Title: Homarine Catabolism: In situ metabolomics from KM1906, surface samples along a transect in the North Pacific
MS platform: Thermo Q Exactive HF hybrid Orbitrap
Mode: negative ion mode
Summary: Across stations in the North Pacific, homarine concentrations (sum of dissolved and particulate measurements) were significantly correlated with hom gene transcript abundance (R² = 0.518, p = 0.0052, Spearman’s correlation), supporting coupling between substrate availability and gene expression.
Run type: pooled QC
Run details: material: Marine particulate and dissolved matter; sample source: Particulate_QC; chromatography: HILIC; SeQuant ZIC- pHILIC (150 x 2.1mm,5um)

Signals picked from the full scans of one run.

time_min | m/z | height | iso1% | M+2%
8.39 | 168.049 | 1.0e5 | - | -
8.39 | 96.008 | 7.9e4 | - | -
8.39 | 114.935 | 7.1e4 | - | -
8.40 | 160.097 | 2.8e5 | - | -
8.40 | 139.016 | 2.0e5 | - | -
8.40 | 314.849 | 1.3e5 | - | -
8.40 | 78.931 | 1.0e5 | - | -
8.42 | 61.017 | 3.8e5 | - | -
8.42 | 61.001 | 2.8e5 | - | -
8.42 | 211.912 | 2.8e5 | - | -
8.42 | 121.028 | 2.0e5 | - | -
8.42 | 410.837 | 1.5e5 | - | -
8.42 | 80.954 | 1.5e5 | - | -
8.42 | 190.022 | 1.5e5 | - | -
8.42 | 132.983 | 1.4e5 | - | -
8.42 | 212.131 | 1.3e5 | - | -
8.42 | 232.965 | 1.3e5 | - | -
8.42 | 138.906 | 5.5e4 | - | -
8.45 | 116.071 | 2.6e5 | - | -
8.47 | 133.015 | 3.0e5 | - | -
8.47 | 231.966 | 2.2e5 | - | -
8.47 | 234.963 | 1.1e5 | - | -
8.47 | 82.029 | 8.6e4 | - | -
8.48 | 229.968 | 2.1e5 | - | -
8.48 | 172.023 | 1.0e5 | - | -
8.48 | 65.013 | 9.2e4 | - | -
8.50 | 136.012 | 1.6e5 | - | -
8.50 | 78.954 | 1.3e5 | - | -
8.50 | 227.051 | 9.9e4 | - | -
8.50 | 154.042 | 8.6e4 | - | -
8.50 | 206.163 | 7.5e4 | - | -
8.51 | 61.017 | 2.4e5 | - | -
8.51 | 92.959 | 1.8e5 | - | -
8.53 | 109.005 | 8.8e4 | - | -
8.53 | 293.176 | 7.6e4 | - | -
8.54 | 175.061 | 2.3e5 | - | -
8.54 | 283.130 | 1.7e5 | - | -
8.54 | 152.038 | 5.1e4 | - | -
8.55 | 212.235 | 2.0e5 | - | -
8.55 | 75.008 | 1.8e5 | - | -
8.55 | 123.055 | 7.6e4 | - | -
8.57 | 212.132 | 9.8e4 | - | -
8.57 | 235.121 | 8.7e4 | - | -
8.57 | 107.024 | 7.5e4 | - | -
8.57 | 95.975 | 7.1e4 | - | -
8.58 | 262.728 | 1.8e5 | - | -
8.58 | 124.121 | 1.6e5 | - | -
8.58 | 178.815 | 1.1e5 | - | -
8.58 | 264.727 | 8.1e4 | - | -
8.62 | 356.876 | 2.5e5 | - | -
8.62 | 258.733 | 2.0e5 | - | -
8.62 | 231.934 | 1.2e5 | - | -
8.62 | 259.732 | 7.4e4 | - | -
8.62 | 107.043 | 7.1e4 | - | -
8.62 | 242.176 | 6.6e4 | - | -
8.63 | 158.844 | 3.6e5 | - | -
8.63 | 256.879 | 3.3e5 | - | -
8.63 | 260.731 | 3.0e5 | - | -
8.63 | 92.927 | 2.8e5 | - | -
8.63 | 235.930 | 1.4e5 | - | -
8.63 | 300.009 | 1.3e5 | - | -
8.63 | 227.202 | 1.0e5 | - | -
8.63 | 473.283 | 9.4e4 | - | -
8.63 | 257.734 | 7.8e4 | - | -
8.63 | 110.933 | 7.3e4 | - | -
8.63 | 215.083 | 6.5e4 | - | -
8.63 | 270.112 | 5.4e4 | - | -
8.64 | 176.904 | 2.2e5 | - | -
8.64 | 233.932 | 2.1e5 | - | -
8.64 | 78.966 | 1.5e5 | - | -
8.64 | 360.872 | 1.1e5 | - | -
8.64 | 166.850 | 6.8e4 | - | -
8.66 | 358.873 | 2.4e5 | - | -
8.66 | 174.906 | 2.2e5 | - | -
8.66 | 227.044 | 1.2e5 | - | -
8.66 | 74.961 | 1.2e5 | - | -
8.66 | 71.013 | 8.9e4 | - | -
8.67 | 135.035 | 6.1e4 | - | -
8.69 | 216.780 | 2.4e5 | - | -
8.70 | 162.840 | 3.4e5 | - | -
8.70 | 132.056 | 3.1e5 | - | -
8.70 | 214.783 | 2.6e5 | - | -
8.70 | 302.007 | 1.4e5 | - | -
8.70 | 178.087 | 9.7e4 | - | -
8.72 | 260.741 | 3.6e5 | - | -
8.72 | 220.894 | 3.0e5 | - | -
8.72 | 216.898 | 2.9e5 | - | -
8.72 | 120.056 | 1.6e5 | - | -
8.72 | 211.912 | 1.5e5 | - | -
8.72 | 148.112 | 6.6e4 | - | -
8.73 | 358.856 | 3.6e5 | - | -
8.73 | 257.939 | 1.7e5 | - | -
8.73 | 218.778 | 1.2e5 | - | -
8.73 | 80.877 | 1.2e5 | - | -
8.73 | 78.881 | 1.1e5 | - | -
8.73 | 156.872 | 1.0e5 | - | -
8.73 | 336.327 | 7.7e4 | - | -
8.75 | 136.891 | 3.5e5 | - | -
8.75 | 232.950 | 2.4e5 | - | -
8.75 | 230.952 | 2.3e5 | - | -
8.75 | 212.785 | 1.9e5 | - | -
8.75 | 207.899 | 1.1e5 | - | -
8.75 | 203.855 | 9.3e4 | - | -
8.76 | 176.817 | 9.2e4 | - | -
8.76 | 167.836 | 8.2e4 | - | -
8.76 | 274.854 | 7.2e4 | - | -
8.78 | 80.964 | 3.0e5 | - | -
8.78 | 201.858 | 2.9e5 | - | -
8.78 | 199.860 | 2.0e5 | - | -
8.78 | 276.851 | 9.7e4 | - | -
8.78 | 261.742 | 7.2e4 | - | -
8.78 | 215.068 | 5.1e4 | - | -
8.80 | 110.925 | 4.3e5 | - | -
8.80 | 222.784 | 4.0e5 | - | -
8.80 | 158.908 | 1.5e5 | - | -
8.80 | 177.869 | 1.3e5 | - | -
8.80 | 107.024 | 7.7e4 | - | -
8.80 | 180.831 | 7.3e4 | - | -
8.81 | 177.837 | 2.1e5 | - | -
8.81 | 123.055 | 1.0e5 | - | -
8.81 | 93.960 | 9.3e4 | - | -
8.81 | 157.011 | 6.7e4 | - | -
8.81 | 175.871 | 6.6e4 | - | -
8.83 | 357.859 | 1.6e5 | - | -
8.83 | 434.835 | 1.5e5 | - | -
8.83 | 132.899 | 6.5e4 | - | -
8.84 | 356.858 | 4.0e5 | - | -
8.84 | 159.905 | 3.1e5 | - | -
8.84 | 182.929 | 1.9e5 | - | -
8.84 | 130.040 | 1.7e5 | - | -
8.84 | 171.067 | 1.5e5 | - | -
8.84 | 135.970 | 9.9e4 | - | -
8.84 | 231.904 | 8.8e4 | - | -
8.84 | 108.019 | 6.7e4 | - | -
8.84 | 179.867 | 6.7e4 | - | -
8.84 | 168.916 | 6.6e4 | - | -
8.84 | 194.905 | 6.0e4 | - | -
8.86 | 132.056 | 3.2e5 | - | -
8.86 | 377.866 | 1.4e5 | - | -
8.86 | 134.035 | 1.2e5 | - | -
8.86 | 286.188 | 7.5e4 | - | -
8.86 | 212.015 | 7.1e4 | - | -
8.86 | 82.029 | 6.9e4 | - | -
8.87 | 219.789 | 2.7e5 | - | -
8.87 | 232.901 | 2.2e5 | - | -
8.87 | 221.787 | 1.6e5 | - | -
8.87 | 184.927 | 9.1e4 | - | -
8.87 | 359.856 | 8.2e4 | - | -
8.87 | 258.182 | 6.3e4 | - | -
8.89 | 178.833 | 4.2e5 | - | -
8.89 | 230.904 | 4.0e5 | - | -
8.89 | 156.911 | 2.2e5 | - | -
8.89 | 135.894 | 1.4e5 | - | -
8.89 | 190.900 | 7.1e4 | - | -
8.89 | 227.057 | 6.7e4 | - | -
8.89 | 123.941 | 4.6e4 | - | -
8.90 | 114.935 | 5.5e4 | - | -
8.92 | 108.936 | 1.9e5 | - | -
8.92 | 86.024 | 8.5e4 | - | -
8.92 | 293.176 | 8.2e4 | - | -
8.93 | 266.881 | 6.2e4 | - | -
8.95 | 375.869 | 2.2e5 | - | -
8.95 | 355.862 | 1.0e5 | - | -
8.95 | 146.045 | 9.6e4 | - | -
8.95 | 171.831 | 6.0e4 | - | -
8.95 | 296.891 | 5.5e4 | - | -
8.95 | 336.327 | 5.3e4 | - | -
8.95 | 290.007 | 5.1e4 | - | -
8.96 | 134.864 | 2.0e5 | - | -
8.96 | 256.059 | 1.2e5 | - | -
8.96 | 194.905 | 7.1e4 | - | -
8.96 | 226.809 | 6.8e4 | - | -
8.98 | 168.836 | 2.7e5 | - | -
8.98 | 169.833 | 9.1e4 | - | -
8.98 | 328.169 | 8.3e4 | - | -
8.98 | 201.113 | 7.0e4 | - | -
8.99 | 107.035 | 4.2e5 | - | -
8.99 | 109.040 | 3.3e5 | - | -
8.99 | 145.051 | 2.2e5 | - | -
8.99 | 92.024 | 1.9e5 | - | -
8.99 | 148.051 | 1.5e5 | - | -
8.99 | 65.013 | 1.4e5 | - | -
8.99 | 159.067 | 1.2e5 | - | -
8.99 | 136.051 | 1.1e5 | - | -
8.99 | 68.013 | 1.1e5 | - | -
8.99 | 82.040 | 1.0e5 | - | -
8.99 | 105.045 | 9.4e4 | - | -
8.99 | 147.067 | 9.0e4 | - | -
8.99 | 163.062 | 7.8e4 | - | -
8.99 | 187.061 | 5.7e4 | - | -
9.01 | 61.017 | 1.0e5 | - | -
9.01 | 132.953 | 8.2e4 | - | -
9.01 | 186.882 | 6.0e4 | - | -
9.01 | 288.917 | 5.4e4 | - | -
9.03 | 94.956 | 2.2e5 | - | -
9.03 | 121.051 | 1.6e5 | - | -
9.03 | 131.035 | 1.5e5 | - | -
9.03 | 133.051 | 1.1e5 | - | -
9.03 | 174.828 | 8.3e4 | - | -
9.03 | 153.066 | 6.3e4 | - | -
9.03 | 150.066 | 5.3e4 | - | -
9.04 | 373.872 | 1.6e5 | - | -
9.04 | 212.928 | 1.5e5 | - | -
9.04 | 227.043 | 6.5e4 | - | -
9.04 | 180.831 | 6.4e4 | - | -
9.04 | 132.899 | 5.5e4 | - | -
9.04 | 97.972 | 4.5e4 | - | -
9.06 | 138.874 | 3.6e5 | - | -
9.06 | 214.081 | 2.4e5 | - | -
9.06 | 338.896 | 6.3e4 | - | -
9.07 | 65.997 | 1.1e5 | - | -
9.07 | 178.054 | 5.4e4 | - | -
9.09 | 326.007 | 5.1e4 | - | -
9.10 | 210.938 | 9.4e4 | - | -
9.10 | 396.865 | 7.4e4 | - | -
9.12 | 114.055 | 1.9e5 | - | -
9.13 | 207.978 | 1.5e5 | - | -
9.15 | 440.872 | 1.3e5 | 30 | -
9.15 | 140.872 | 1.2e5 | - | -
9.15 | 61.001 | 9.8e4 | - | -
9.15 | 121.099 | 7.5e4 | - | -
9.15 | 290.906 | 6.7e4 | - | -
9.15 | 439.876 | 6.3e4 | - | -
9.15 | 215.022 | 5.1e4 | - | -
9.16 | 136.877 | 3.8e5 | - | -
9.16 | 287.912 | 2.3e5 | - | -
9.16 | 233.924 | 1.2e5 | - | -
9.16 | 390.886 | 1.0e5 | - | -
9.16 | 366.886 | 6.9e4 | - | -
9.16 | 379.909 | 5.7e4 | - | -
9.16 | 278.929 | 4.9e4 | - | -
9.16 | 122.035 | 4.7e4 | - | -
9.18 | 336.899 | 4.3e5 | 21 | -
9.18 | 190.816 | 1.2e5 | - | -
9.18 | 335.902 | 9.1e4 | - | -
9.18 | 188.819 | 9.0e4 | - | -
9.18 | 65.013 | 8.7e4 | - | -
9.18 | 362.011 | 8.4e4 | - | -
9.18 | 123.055 | 7.0e4 | - | -
9.18 | 192.813 | 6.8e4 | - | -
9.18 | 116.892 | 6.7e4 | - | -
9.18 | 433.896 | 4.8e4 | - | -
9.19 | 364.889 | 1.3e5 | - | -
9.19 | 209.975 | 8.5e4 | - | -
9.19 | 224.812 | 7.8e4 | - | -
9.19 | 414.876 | 7.1e4 | - | -
9.21 | 311.912 | 3.8e5 | - | -
9.21 | 211.931 | 2.0e5 | - | -
9.21 | 364.009 | 1.2e5 | - | -
9.21 | 268.902 | 8.9e4 | - | -
9.21 | 190.900 | 7.1e4 | - | -
9.21 | 154.086 | 4.8e4 | - | -
9.22 | 313.909 | 3.7e5 | - | -
9.22 | 234.921 | 8.2e4 | - | -
9.22 | 204.848 | 5.8e4 | - | -
9.22 | 323.047 | 4.6e4 | - | -
9.24 | 167.012 | 2.9e5 | - | -
9.24 | 186.882 | 6.8e4 | - | -
9.24 | 316.902 | 5.3e4 | - | -
9.24 | 281.249 | 5.2e4 | - | -
9.25 | 318.061 | 4.0e5 | - | -
9.25 | 320.058 | 1.3e5 | - | -
9.25 | 108.995 | 7.0e4 | - | -
9.25 | 256.094 | 6.2e4 | - | -
9.27 | 154.946 | 2.7e5 | - | -
9.27 | 214.080 | 2.1e5 | - | -
9.27 | 173.957 | 8.2e4 | - | -
9.27 | 185.021 | 6.8e4 | - | -
9.27 | 287.070 | 6.3e4 | - | -
9.27 | 61.115 | 5.7e4 | - | -
9.28 | 132.867 | 2.4e5 | - | -
9.28 | 333.916 | 1.8e5 | - | -
9.28 | 211.912 | 1.1e5 | - | -
9.28 | 108.901 | 9.8e4 | - | -
9.28 | 136.862 | 8.8e4 | - | -
9.30 | 114.935 | 5.3e4 | - | -
9.31 | 110.933 | 6.4e4 | - | -
9.31 | 130.809 | 5.0e4 | - | -
9.33 | 289.909 | 8.3e4 | - | -
9.33 | 82.029 | 6.1e4 | - | -
9.34 | 275.935 | 1.2e5 | - | -
9.34 | 315.905 | 1.1e5 | - | -
9.34 | 334.913 | 9.0e4 | - | -
9.34 | 190.876 | 5.5e4 | - | -
9.34 | 346.871 | 5.0e4 | - | -
9.34 | 134.960 | 5.0e4 | - | -
9.36 | 380.906 | 1.1e5 | - | -
9.36 | 434.893 | 1.0e5 | 40 | -
9.37 | 110.035 | 6.2e4 | - | -
9.37 | 300.980 | 4.9e4 | - | -
9.37 | 204.825 | 4.9e4 | - | -
9.39 | 471.943 | 6.7e4 | - | -
9.39 | 107.024 | 6.4e4 | - | -
9.40 | 259.921 | 1.7e5 | - | -
9.40 | 188.879 | 8.6e4 | - | -
9.40 | 278.928 | 5.9e4 | - | -
9.40 | 208.843 | 5.2e4 | - | -
9.40 | 247.061 | 5.0e4 | - | -
9.40 | 259.936 | 4.7e4 | - | -
9.42 | 107.035 | 3.3e5 | - | -
9.42 | 132.056 | 2.7e5 | - | -
9.42 | 131.035 | 1.6e5 | - | -
9.42 | 61.017 | 1.5e5 | - | -
9.42 | 159.067 | 1.0e5 | - | -
9.42 | 122.035 | 8.8e4 | - | -
9.42 | 212.236 | 7.9e4 | - | -
9.42 | 175.062 | 6.8e4 | - | -
9.42 | 125.035 | 6.8e4 | - | -
9.42 | 173.082 | 6.1e4 | - | -
9.42 | 114.019 | 5.6e4 | - | -
9.42 | 177.077 | 4.8e4 | - | -
9.43 | 133.051 | 8.3e4 | - | -
9.43 | 81.045 | 5.6e4 | - | -
9.43 | 66.009 | 4.9e4 | - | -
9.45 | 257.925 | 2.4e5 | - | -
9.45 | 138.019 | 7.3e4 | - | -
9.47 | 276.932 | 3.7e5 | - | -
9.47 | 154.017 | 1.1e5 | - | -
9.47 | 168.916 | 8.0e4 | - | -
9.48 | 338.895 | 5.6e4 | - | -
9.50 | 188.092 | 6.1e4 | - | -
9.50 | 227.034 | 6.1e4 | - | -
9.53 | 180.066 | 1.2e5 | - | -
9.53 | 260.918 | 1.1e5 | - | -
9.53 | 450.140 | 1.0e5 | - | -
9.53 | 414.163 | 6.5e4 | - | -
9.53 | 124.051 | 6.1e4 | - | -
9.53 | 147.067 | 5.9e4 | - | -
9.54 | 196.064 | 1.5e5 | - | -
9.54 | 65.013 | 8.6e4 | - | -
9.54 | 186.078 | 8.2e4 | - | -
9.54 | 61.998 | 6.4e4 | - | -
9.54 | 128.998 | 6.2e4 | - | -
9.56 | 115.075 | 1.1e5 | - | -
9.57 | 140.975 | 3.0e5 | - | -
9.57 | 61.017 | 1.0e5 | - | -
9.57 | 128.814 | 5.0e4 | - | -
9.57 | 63.999 | 4.6e4 | - | -
9.59 | 253.093 | 2.4e5 | - | -
9.59 | 209.994 | 4.8e4 | - | -
9.60 | 141.066 | 8.7e4 | - | -
9.62 | 83.024 | 4.3e5 | - | -
9.62 | 152.001 | 1.3e5 | - | -
9.62 | 258.182 | 4.8e4 | - | -
9.63 | 152.995 | 3.9e5 | - | -
9.63 | 130.956 | 1.5e5 | - | -
9.63 | 217.029 | 7.3e4 | - | -
9.63 | 202.040 | 6.3e4 | - | -
9.65 | 166.063 | 1.4e5 | - | -
9.65 | 310.902 | 6.8e4 | - | -
9.65 | 130.809 | 6.3e4 | - | -
9.65 | 292.892 | 5.9e4 | - | -
9.65 | 182.093 | 5.3e4 | - | -
9.65 | 130.966 | 4.7e4 | - | -
9.66 | 215.032 | 1.7e5 | - | -
9.66 | 292.070 | 7.2e4 | - | -
9.66 | 175.072 | 5.7e4 | - | -
9.66 | 168.060 | 5.0e4 | - | -
9.69 | 442.868 | 5.0e4 | - | -
9.71 | 61.001 | 5.7e4 | - | -
9.71 | 248.925 | 5.6e4 | - | -
9.72 | 132.056 | 3.0e5 | - | -
9.72 | 131.035 | 1.2e5 | - | -
9.72 | 118.040 | 1.0e5 | - | -
9.72 | 286.189 | 5.6e4 | - | -
9.74 | 248.052 | 2.9e5 | - | -
9.74 | 227.029 | 6.3e4 | - | -
9.74 | 93.008 | 6.1e4 | - | -
9.75 | 252.942 | 2.9e5 | - | -
9.75 | 156.004 | 1.2e5 | - | -
9.75 | 259.130 | 8.9e4 | - | -
9.75 | 157.005 | 5.1e4 | - | -
9.79 | 140.975 | 4.3e5 | - | -
9.79 | 166.036 | 3.3e5 | 8 | -
9.79 | 212.948 | 1.9e5 | - | -
9.79 | 251.945 | 8.4e4 | - | -
9.79 | 250.922 | 5.8e4 | - | -
9.80 | 96.921 | 2.4e5 | - | -
9.80 | 214.945 | 9.8e4 | - | -
9.80 | 277.931 | 8.0e4 | - | -
9.82 | 200.951 | 5.3e4 | - | -
9.86 | 836.007 | 5.1e4 | - | -
9.88 | 145.051 | 2.1e5 | - | -
9.88 | 125.945 | 1.5e5 | - | -
9.88 | 130.040 | 1.0e5 | - | -
9.88 | 216.099 | 9.5e4 | - | -
9.88 | 195.050 | 7.8e4 | - | -
9.88 | 105.045 | 5.4e4 | - | -
9.88 | 198.078 | 4.8e4 | - | -
9.89 | 107.035 | 3.9e5 | - | -
9.89 | 157.051 | 1.3e5 | - | -
9.89 | 171.067 | 1.3e5 | - | -
9.89 | 234.931 | 1.3e5 | - | -
9.89 | 92.024 | 1.3e5 | - | -
9.89 | 121.051 | 1.2e5 | - | -
9.89 | 134.035 | 1.1e5 | - | -
9.89 | 91.029 | 1.1e5 | - | -
9.89 | 175.062 | 1.0e5 | - | -
9.89 | 163.062 | 9.5e4 | - | -
9.89 | 189.077 | 6.5e4 | - | -
